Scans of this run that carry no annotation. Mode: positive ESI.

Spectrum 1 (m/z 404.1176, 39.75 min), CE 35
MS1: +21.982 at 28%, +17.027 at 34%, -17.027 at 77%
Mass;Relative
248.9473;1.00
231.0052;0.57
241.1254;0.56
385.3454;0.49
350.6866;0.36
248.2943;0.21
207.1657;0.13
338.2229;0.12
360.1537;0.11
394.7066;0.11
359.2239;0.11
126.8859;0.10
242.2080;0.10
335.0287;0.08
230.2715;0.08
369.1317;0.08
341.0995;0.07
358.1898;0.07
144.9669;0.06
269.2310;0.06
337.3009;0.05
246.9890;0.05
213.0768;0.04
326.0948;0.04
250.1897;0.04
377.0066;0.04
204.2084;0.03
273.0808;0.03
203.1970;0.03

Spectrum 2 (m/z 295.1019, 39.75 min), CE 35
Mass;Relative
277.1428;1.00
249.0434;0.73
259.0185;0.64
240.9229;0.32
144.9660;0.31
276.3233;0.26
114.9476;0.26
267.1276;0.22
250.0826;0.19
235.0601;0.11
285.3335;0.10
96.9471;0.09
217.0798;0.09
173.1430;0.09
132.9281;0.08
213.1422;0.08
191.1086;0.08
175.0406;0.07
204.8973;0.07
244.0945;0.06
162.7954;0.06
108.9569;0.06
239.1317;0.06
226.2589;0.06
214.2455;0.06
266.2706;0.06
127.0282;0.05
207.0973;0.05
252.9353;0.05
264.1638;0.05
223.0530;0.05
248.0904;0.04
272.1707;0.04
222.2652;0.04
168.9954;0.04
279.1506;0.04

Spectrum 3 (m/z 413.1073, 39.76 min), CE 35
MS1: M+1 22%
Mass;Relative
394.9667;1.00
376.6664;0.07
251.1992;0.06
359.0707;0.05
377.3008;0.05
146.9766;0.05
308.2354;0.04
367.1933;0.03
369.2338;0.03

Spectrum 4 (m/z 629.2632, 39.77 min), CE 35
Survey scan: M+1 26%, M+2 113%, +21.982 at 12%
Mass;Relative
453.1152;1.00
483.2275;0.85
611.4200;0.78
610.3613;0.71
360.2765;0.66
585.2009;0.62
584.2328;0.60
482.5835;0.36
496.4084;0.35
447.1903;0.31
435.2792;0.29
465.2752;0.27
429.1080;0.25
539.3234;0.21
269.0059;0.21
481.8611;0.19
307.2458;0.18
593.2643;0.18
434.6591;0.17
361.2180;0.17
247.0919;0.17
316.2529;0.15
543.0402;0.14
464.6612;0.13
417.2411;0.13
289.0410;0.13
466.4191;0.12
339.0810;0.11
567.2885;0.11
591.1072;0.11
470.4524;0.10
317.2590;0.09
362.7787;0.09
367.0486;0.09
619.2664;0.08
221.1843;0.08

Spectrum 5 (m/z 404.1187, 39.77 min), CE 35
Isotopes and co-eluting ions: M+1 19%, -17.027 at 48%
Mass;Relative
248.7895;1.00
231.0268;0.47
241.0976;0.30
350.7807;0.29
385.7901;0.27
385.1863;0.20
338.1593;0.12
368.6895;0.12
360.2824;0.09
335.2091;0.09
126.9088;0.09
242.1577;0.09
359.1204;0.08
207.0449;0.08
341.1642;0.05
144.8714;0.05
369.3336;0.04
317.2761;0.04
269.2319;0.03
203.0421;0.03
394.9868;0.03

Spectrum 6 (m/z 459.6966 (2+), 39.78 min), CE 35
Mass;Relative
436.9186;1.00
416.3789;0.44
261.1345;0.17
252.1007;0.17
734.2715;0.17
328.0611;0.15
251.1224;0.15
185.0938;0.14
737.3026;0.14
441.2394;0.13
450.8332;0.12
415.3513;0.12
367.8793;0.10
553.1777;0.08
286.2447;0.08
182.0475;0.07
157.0865;0.07
164.9781;0.06
414.1285;0.06
166.0729;0.05
413.3123;0.05
735.3211;0.05
329.1324;0.04
427.9836;0.04
442.2980;0.04

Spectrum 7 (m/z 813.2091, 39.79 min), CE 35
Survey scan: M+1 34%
Mass;Relative
681.2586;1.00
433.2047;0.60
271.1846;0.40
565.1674;0.20
519.2153;0.09
795.3278;0.08
287.0882;0.07
594.1396;0.05
651.0489;0.04
794.3381;0.03

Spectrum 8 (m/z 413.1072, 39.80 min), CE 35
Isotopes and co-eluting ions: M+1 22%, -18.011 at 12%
Mass;Relative
395.0396;1.00
394.2785;0.21
377.0626;0.13
358.9686;0.05
147.0645;0.05
368.0159;0.04
308.2060;0.04
251.1691;0.04
369.3158;0.03
292.2465;0.03

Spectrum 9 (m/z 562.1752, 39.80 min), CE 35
Mass;Relative
395.0370;1.00
412.7844;0.46
345.0884;0.15
377.2234;0.14
380.9565;0.05
359.0541;0.04
544.2712;0.04
527.0440;0.04

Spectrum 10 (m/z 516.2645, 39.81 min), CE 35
Mass;Relative
498.2311;1.00
369.0932;0.87
354.2037;0.28
499.3660;0.28
507.0471;0.23
387.1050;0.16
483.4168;0.12
470.0458;0.12
472.3259;0.12
335.1132;0.11
400.2776;0.11
370.0559;0.11
450.2165;0.10
384.3431;0.10
331.9739;0.09
504.2961;0.08
452.5037;0.08
333.0266;0.08
288.3328;0.07
417.7704;0.07
434.5323;0.06
404.7620;0.06
481.8494;0.06
415.9337;0.06
389.3702;0.06
289.2629;0.06
287.3348;0.06
270.2975;0.06
353.2631;0.05
378.7772;0.05
308.1461;0.05
398.1530;0.05
441.1575;0.05
473.2865;0.05
314.1870;0.05
273.2932;0.05

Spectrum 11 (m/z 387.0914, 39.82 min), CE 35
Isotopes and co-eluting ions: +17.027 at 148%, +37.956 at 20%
Mass;Relative
369.2635;1.00
207.0317;0.75
328.7095;0.64
368.4479;0.50
377.9737;0.37
314.8504;0.34
213.1976;0.31
225.2104;0.31
343.1674;0.22
364.1541;0.18
351.2790;0.18
305.1342;0.15
327.2679;0.15
247.1378;0.13
341.2746;0.12
267.0966;0.12
307.0740;0.10
283.2790;0.10
288.1598;0.09
282.1275;0.09
214.2052;0.09
370.0716;0.08
317.8246;0.08
147.1096;0.08
205.1718;0.08
340.3831;0.08
191.8037;0.07
230.9121;0.07
243.2167;0.07
359.4088;0.07
138.8945;0.07
163.0712;0.07
206.2638;0.07
355.3283;0.06
197.0663;0.06
345.0449;0.06

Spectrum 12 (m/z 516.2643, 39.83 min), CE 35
Mass;Relative
498.2787;1.00
369.2581;0.83
354.1890;0.32
499.2516;0.30
384.2390;0.20
427.3787;0.20
445.0531;0.10
428.7278;0.09
469.9784;0.08
483.1225;0.08
400.3297;0.08
234.1744;0.08
337.0786;0.07
484.3489;0.07
441.3629;0.07
436.4144;0.07
392.2980;0.07
472.4183;0.07
430.5014;0.07
387.4556;0.06
334.8107;0.06
362.2366;0.06
454.6942;0.06
395.2693;0.06
463.3065;0.06
434.6522;0.06
168.2010;0.05
308.2128;0.05
429.6910;0.05
327.1183;0.05
350.3304;0.05
265.9232;0.05
486.2971;0.05
396.0585;0.05
322.7895;0.05
345.2147;0.05

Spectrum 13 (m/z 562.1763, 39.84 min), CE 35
Mass;Relative
395.0329;1.00
412.9491;0.42
377.0576;0.17
345.0858;0.12
412.1356;0.07
381.0366;0.04
327.1221;0.04
359.0840;0.04
362.8281;0.04
544.2801;0.03

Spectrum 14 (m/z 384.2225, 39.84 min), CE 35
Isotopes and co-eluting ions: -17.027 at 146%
Mass;Relative
205.0443;1.00
366.9831;0.21
366.0684;0.08
213.0629;0.07
159.0426;0.06
140.9676;0.04
185.1056;0.03

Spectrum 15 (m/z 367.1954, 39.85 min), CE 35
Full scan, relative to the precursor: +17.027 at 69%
Mass;Relative
349.1612;1.00
348.3039;0.87
330.2891;0.41
294.3427;0.29
331.2750;0.17
205.0473;0.15
312.2741;0.15
319.1974;0.12
323.1793;0.11
307.0155;0.10
295.1769;0.10
339.1822;0.10
335.2957;0.09
269.1879;0.08
321.2321;0.08
186.9212;0.08
328.1654;0.07
322.2105;0.07
191.1574;0.06
276.1969;0.05
235.1771;0.05
313.2997;0.05
174.8809;0.05
298.1777;0.05
357.7332;0.05
216.9928;0.05
277.1927;0.05
347.2713;0.05
317.0302;0.04
233.9364;0.04
325.2973;0.04
309.1896;0.04
304.0317;0.04
245.1115;0.04
340.1132;0.04
209.9549;0.04

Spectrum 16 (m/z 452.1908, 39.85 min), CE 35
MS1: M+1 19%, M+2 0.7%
Mass;Relative
289.1459;1.00
288.1682;0.69
271.1598;0.32
290.2449;0.22
270.1830;0.20
144.0638;0.11
409.2634;0.09
145.1509;0.08
272.2090;0.07
307.2967;0.07
306.2580;0.05
391.2408;0.04

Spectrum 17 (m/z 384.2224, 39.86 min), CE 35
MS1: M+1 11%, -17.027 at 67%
Mass;Relative
204.9831;1.00
366.9170;0.17
366.1335;0.06
159.0559;0.06
213.0776;0.05
140.9249;0.04
185.1341;0.03

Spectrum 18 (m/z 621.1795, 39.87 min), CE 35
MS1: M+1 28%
Mass;Relative
603.1818;1.00
483.2095;0.27
585.2114;0.22
555.2040;0.14
501.3777;0.09
537.2437;0.07
567.2811;0.06
525.2370;0.05
549.2198;0.04

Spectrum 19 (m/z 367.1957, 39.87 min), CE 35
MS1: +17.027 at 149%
Mass;Relative
348.3609;1.00
349.2428;0.65
330.2826;0.33
294.1172;0.19
321.1870;0.17
312.2521;0.15
306.9431;0.11
205.1226;0.11
357.7146;0.10
313.3851;0.08
279.1665;0.06
190.9606;0.05
319.1398;0.05
235.0900;0.05
339.1445;0.05
291.1805;0.05
231.0700;0.05
331.3062;0.05
289.0326;0.04
245.1735;0.04
187.1275;0.04
350.2924;0.04
183.1346;0.04
276.8995;0.03
238.2011;0.03
338.1513;0.03

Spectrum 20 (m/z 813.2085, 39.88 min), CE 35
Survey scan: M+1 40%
Mass;Relative
681.2626;1.00
433.1552;0.94
271.1184;0.59
565.2535;0.18
795.3494;0.17
519.2538;0.14
680.6310;0.09
794.3549;0.06
317.1872;0.04
656.1514;0.04
475.2498;0.04
776.3552;0.04
796.7528;0.03
769.5466;0.03
403.0570;0.03

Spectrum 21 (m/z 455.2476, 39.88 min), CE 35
Mass;Relative
290.1660;1.00
289.1852;0.69
288.1476;0.48
291.1715;0.41
437.2312;0.38
272.2249;0.33
411.2602;0.31
271.1890;0.23
270.1667;0.20
383.2483;0.18
436.4991;0.14
445.8015;0.13
410.2684;0.11
392.3390;0.11
409.2400;0.10
446.5336;0.10
273.2666;0.09
308.2445;0.09
438.2383;0.07
367.0723;0.07
145.1393;0.06
146.0598;0.06
293.2443;0.06
355.4219;0.06
374.3167;0.06
254.1092;0.06
331.2028;0.05
378.1163;0.05
275.3335;0.04
419.2966;0.04
393.4101;0.04
229.0044;0.04
283.1176;0.04
274.2266;0.04
156.9846;0.04
322.9854;0.04

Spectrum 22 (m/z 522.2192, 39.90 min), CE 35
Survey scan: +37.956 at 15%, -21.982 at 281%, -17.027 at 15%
Mass;Relative
345.1766;1.00
346.2910;0.31
181.1340;0.19
504.2453;0.13
325.1080;0.07
360.1572;0.06
342.2318;0.06
503.2710;0.04
343.1788;0.04
434.2458;0.03
477.8287;0.03

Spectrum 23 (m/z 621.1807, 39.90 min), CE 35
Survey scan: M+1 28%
Mass;Relative
603.1605;1.00
483.1828;0.27
585.1932;0.24
555.1656;0.15
501.1874;0.09
537.1334;0.07
567.1717;0.07
525.2023;0.05
549.3859;0.03

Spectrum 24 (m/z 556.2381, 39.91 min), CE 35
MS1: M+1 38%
Mass;Relative
538.2950;1.00
432.2289;0.43
358.9401;0.42
537.3069;0.20
340.2880;0.19
308.2034;0.18
380.1398;0.18
502.6957;0.18
503.3515;0.17
341.1284;0.16
379.3270;0.16
504.8565;0.14
442.4890;0.14
387.3125;0.12
378.0627;0.12
431.0237;0.12
393.3599;0.12
394.2938;0.10
433.2133;0.10
475.7625;0.09
539.3167;0.09
390.3481;0.09
376.1990;0.09
497.1851;0.08
525.3215;0.08
482.2446;0.08
343.2248;0.08
262.0269;0.08
413.8291;0.08
520.2147;0.08
534.2562;0.07
508.5498;0.07
412.9163;0.07
454.9615;0.07
542.3242;0.07
409.4202;0.06

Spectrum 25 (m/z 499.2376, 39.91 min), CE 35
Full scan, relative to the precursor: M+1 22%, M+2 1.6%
Mass;Relative
483.2678;1.00
309.1549;0.61
308.1274;0.48
381.3061;0.23
455.3168;0.22
339.3059;0.21
179.1731;0.13
484.3434;0.13
415.4072;0.13
351.1976;0.11
193.1011;0.08
462.8694;0.08
369.1940;0.07
478.5740;0.07
329.2327;0.07
160.9080;0.07
427.7273;0.07
193.9608;0.06
341.2622;0.06
414.2395;0.06
362.3534;0.06
457.3885;0.06
421.7192;0.06
385.3047;0.05
485.2779;0.05
355.1488;0.05
451.3654;0.05
321.1851;0.05
273.1790;0.05
320.2810;0.05
465.1704;0.05
306.9670;0.05
435.3300;0.05
440.8328;0.04
325.1138;0.04
405.3007;0.04

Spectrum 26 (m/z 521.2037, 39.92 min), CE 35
Mass;Relative
345.2169;1.00
503.1705;0.11
163.1120;0.06
359.2041;0.05
502.3442;0.04
305.0569;0.04
344.2851;0.04
250.9530;0.03

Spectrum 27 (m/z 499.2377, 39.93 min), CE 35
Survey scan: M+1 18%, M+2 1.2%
Mass;Relative
339.0098;1.00
481.3330;0.95
321.0743;0.77
182.0380;0.62
480.3846;0.38
323.0709;0.34
143.0375;0.24
412.2471;0.23
319.0951;0.21
335.0178;0.18
301.0529;0.18
306.9800;0.15
490.4687;0.15
162.8970;0.15
333.1293;0.14
165.0302;0.14
306.0178;0.14
337.2477;0.11
183.0627;0.11
302.8564;0.11
322.1668;0.10
455.3271;0.10
338.3704;0.10
463.1279;0.08
454.5169;0.06
469.8369;0.06
355.4051;0.05
284.7991;0.05
363.1201;0.04
417.4370;0.04
452.9819;0.04
212.9374;0.04
308.0362;0.04
316.1458;0.03
489.7471;0.03
418.1201;0.03

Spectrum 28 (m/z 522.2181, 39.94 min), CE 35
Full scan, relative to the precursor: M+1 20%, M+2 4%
Mass;Relative
345.2548;1.00
346.2147;0.24
181.1027;0.17
504.3433;0.13
325.0595;0.07
343.0961;0.06
306.3307;0.05
491.0084;0.04
163.0863;0.04
447.1172;0.04
307.2330;0.04
360.2010;0.04
294.1412;0.03
433.2880;0.03
503.3203;0.03

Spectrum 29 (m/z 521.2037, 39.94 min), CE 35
Mass;Relative
345.2189;1.00
503.2206;0.13
344.3204;0.10
359.1751;0.08
163.0562;0.06
502.2272;0.04
322.9890;0.04
475.1521;0.04
389.0654;0.03
346.3794;0.03

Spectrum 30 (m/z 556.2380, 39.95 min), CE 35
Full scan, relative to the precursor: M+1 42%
Mass;Relative
538.2625;1.00
432.2468;0.70
359.0529;0.65
341.0845;0.41
537.4533;0.39
431.2855;0.31
539.5742;0.27
393.2377;0.22
394.2234;0.18
442.4653;0.15
279.2160;0.15
518.4022;0.14
324.9686;0.13
387.2194;0.12
331.2577;0.12
483.4509;0.12
435.3743;0.12
364.2924;0.12
512.5933;0.12
357.2406;0.11
521.0304;0.11
339.0375;0.11
547.4791;0.11
380.3541;0.10
503.3541;0.10
400.2073;0.10
467.8320;0.10
519.6331;0.10
494.3775;0.10
424.3415;0.10
234.0078;0.10
162.9182;0.10
482.7007;0.10
311.2298;0.09
496.2598;0.09
546.7087;0.09

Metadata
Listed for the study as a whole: Petroselinum crispum, blank sample
Acquired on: LTQ-FT (Thermo Fisher Scientific)
Sample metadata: tissue: shoot; organism: Petroselinum crispum; cultivar: Paramount; treatment: cultivation shelf grown
Study: LC-MS analysis of parsley
Repository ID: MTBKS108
